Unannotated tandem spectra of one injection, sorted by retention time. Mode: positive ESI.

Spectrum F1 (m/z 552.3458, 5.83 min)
71.0452 183
81.0728 101
85.0307 123
98.9753 104
116.9883 142
129.0525 107
153.1278 221
158.9977 205
163.1464 113
169.0538 98
170.0497 123
185.0091 164
187.0518 110
211.1303 526
239.1706 217
273.1362 151
349.9838 123
355.1302 101
357.1944 798
385.2212 126
409.1626 199
409.2927 999

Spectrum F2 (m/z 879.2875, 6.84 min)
128.1490 43
172.1162 299
173.1194 53
174.1096 45
286.0356 75
471.1042 999
472.1030 217
473.1046 330
474.1085 105

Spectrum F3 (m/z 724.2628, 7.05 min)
359.0464 71
399.0781 49
415.1068 77
417.0911 53
667.1940 128
668.2040 46
683.2300 999
684.2306 226
685.2338 321
686.2306 90

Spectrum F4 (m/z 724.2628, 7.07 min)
333.0238 45
359.0478 42
399.0802 46
415.1157 64
417.1101 60
667.2020 126
669.1984 60
683.2342 999
684.2368 374
685.2334 446
686.2468 55

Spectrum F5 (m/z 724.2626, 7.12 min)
279.1136 46
349.0563 60
359.0535 60
399.0748 72
415.1125 67
417.1136 44
433.1247 45
667.1969 138
669.1934 55
683.2322 999
684.2366 414
685.2316 463
686.2292 49

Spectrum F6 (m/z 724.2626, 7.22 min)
228.9471 65
239.2352 78
281.1080 74
299.0843 69
310.2991 80
333.0375 76
359.0466 84
383.0699 72
385.2544 65
415.1093 84
418.0937 72
571.1151 82
627.1834 67
667.2197 105
683.2350 999
683.4661 78
684.2393 421
685.2312 717
685.4528 126
686.2316 93
686.4352 86
706.7780 82

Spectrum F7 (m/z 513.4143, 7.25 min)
97.0693 62
122.0889 52
143.0164 116
148.0993 49
174.1129 37
260.1606 39
287.0380 37
288.0215 49
289.1910 37
296.1042 45
315.2024 56
319.1415 43
416.1016 39
417.3247 54
449.3233 52
475.4034 56
510.3079 114
511.4037 29
513.4073 999

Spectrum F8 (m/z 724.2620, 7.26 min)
202.0491 110
218.1216 103
236.9532 117
260.1628 181
267.2717 89
283.1849 75
304.9661 75
314.1960 78
359.0439 85
415.1010 302
433.9461 71
434.1054 96
489.7555 96
495.3008 92
607.1095 103
652.2882 71
667.2165 156
668.2407 71
683.2304 999
684.2283 110
685.2336 213
685.4365 615

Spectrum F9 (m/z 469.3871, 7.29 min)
97.1005 63
116.0534 155
118.0657 63
172.1117 209
173.1215 73
197.0783 80
234.0378 54
286.0340 68
287.0158 54
288.1918 56
402.3813 59
467.2711 82
469.3834 999

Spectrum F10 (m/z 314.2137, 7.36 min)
69.0766 123
128.0478 97
146.0629 152
159.0618 89
160.0794 115
170.0578 152
174.0543 97
175.0562 330
176.0699 104
184.0705 137
186.0536 108
187.1146 74
188.0685 227
189.0815 93
200.0790 200
202.0947 85
212.0644 130
213.0681 260
214.0921 52
269.2033 104
314.2115 999

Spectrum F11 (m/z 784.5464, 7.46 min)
118.0794 43
122.0985 999
123.0944 280
124.0885 186
495.2715 169
607.3820 116

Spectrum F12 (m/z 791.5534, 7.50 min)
73.0519 68
122.0958 42
124.0935 54
129.1022 999
130.1598 759
131.1611 68
198.9711 58
430.2754 50
496.2937 44
685.4239 140

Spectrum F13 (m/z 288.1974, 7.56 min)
116.0436 123
120.0811 79
122.0870 113
128.0456 79
132.0432 68
146.0700 164
147.0594 127
148.0703 96
159.0695 106
174.0562 75
175.0608 619
176.0669 92
186.0545 941
187.0547 86
188.0700 688
202.0965 72
212.1072 82
226.1262 72
244.1263 103
258.1351 92
273.2086 72
286.1761 999

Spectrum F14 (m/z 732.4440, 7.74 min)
146.0518 63
162.0509 69
184.0767 88
240.1327 90
241.1431 108
304.1924 59
347.2359 63
371.1275 63
403.2072 82
426.1823 168
427.1808 59
459.2912 65
495.9992 88
526.2767 417
527.2728 284
644.3559 61
658.3624 110
676.3757 233
677.3677 98
678.3837 57
688.4523 110
732.4418 999

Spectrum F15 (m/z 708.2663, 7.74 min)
299.0278 62
317.0362 107
333.0621 102
383.0866 130
417.1206 59
433.1237 78
461.0720 46
462.0756 41
611.1941 46
635.2010 42
651.2119 74
653.2170 105
667.2444 999
668.2469 423
669.2378 518
670.2422 81
671.2325 50
685.2588 67
686.2529 52
708.2680 43

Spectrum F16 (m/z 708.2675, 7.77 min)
299.0174 65
317.0292 98
319.0397 95
333.0554 55
361.0524 55
383.0930 116
415.1035 62
417.1065 115
433.1191 61
435.1139 64
445.0293 71
595.1377 52
612.1786 54
651.2109 165
652.2061 157
653.2221 59
667.2368 999
668.2435 319
669.2319 518
670.2326 163
685.2523 79
708.2616 78

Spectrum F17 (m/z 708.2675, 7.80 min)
122.1175 98
299.0300 76
301.0345 81
315.0301 162
317.0462 91
333.0738 155
383.0865 133
400.0727 74
409.0963 69
415.0927 71
417.1342 69
433.1175 155
479.0952 81
511.3470 71
551.3340 71
651.2158 93
652.1929 103
667.2355 999
668.2503 303
669.2358 514
670.2441 170
685.2465 84

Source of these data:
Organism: Pseudomonas aeruginosa
Instrument: microTOF LC
Run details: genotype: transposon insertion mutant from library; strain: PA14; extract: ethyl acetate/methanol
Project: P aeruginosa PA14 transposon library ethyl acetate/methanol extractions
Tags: proteomics
